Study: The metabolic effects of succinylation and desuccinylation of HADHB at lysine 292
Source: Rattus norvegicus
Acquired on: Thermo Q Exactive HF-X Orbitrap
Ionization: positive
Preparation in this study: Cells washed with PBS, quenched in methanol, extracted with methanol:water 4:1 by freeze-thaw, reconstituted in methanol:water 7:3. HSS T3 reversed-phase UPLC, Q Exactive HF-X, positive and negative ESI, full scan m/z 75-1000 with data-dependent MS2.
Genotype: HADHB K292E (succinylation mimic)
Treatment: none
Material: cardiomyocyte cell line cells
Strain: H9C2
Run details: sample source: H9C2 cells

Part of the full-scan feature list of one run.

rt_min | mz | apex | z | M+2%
8.79 | 360.3615 | 8.3e6 | 1 | -
8.80 | 151.0052 | 1.8e7 | - | -
8.83 | 369.3526 | 9.0e6 | 1 | -
8.89 | 83.0610 | 1.4e8 | - | -
8.91 | 80.0501 | 1.1e7 | - | -
8.91 | 140.0110 | 9.3e6 | - | -
8.94 | 89.5071 | 9.4e7 | - | -
9.00 | 89.5071 | 1.1e8 | - | -
9.00 | 213.9827 | 1.0e7 | - | -
9.03 | 110.0206 | 7.8e8 | - | -
9.03 | 110.5218 | 7.1e7 | - | -
9.03 | 187.0455 | 2.2e7 | - | -
9.04 | 109.0227 | 5.2e7 | - | -
9.04 | 196.0173 | 2.7e7 | 1 | -
9.04 | 172.9564 | 9.8e6 | - | -
9.05 | 89.5071 | 1.2e8 | - | -
9.05 | 88.5096 | 7.9e6 | - | -
9.09 | 154.9901 | 2.4e8 | 1 | -
9.09 | 234.9570 | 2.2e7 | 1 | -
9.09 | 152.9949 | 1.5e7 | - | -
9.09 | 169.9772 | 1.1e7 | - | -
9.09 | 153.0110 | 9.8e6 | - | -
9.10 | 126.0334 | 1.3e7 | - | -
9.12 | 215.0113 | 8.8e6 | - | -
9.14 | 89.5071 | 1.3e8 | - | -
9.14 | 98.5126 | 1.1e8 | - | -
9.24 | 84.0812 | 7.9e6 | - | -
9.27 | 81.5212 | 9.6e6 | - | -
9.58 | 84.0812 | 9.6e6 | - | -
9.71 | 84.0812 | 1.1e7 | - | -
9.79 | 84.0812 | 1.1e7 | - | -
9.89 | 80.0501 | 1.0e7 | - | -
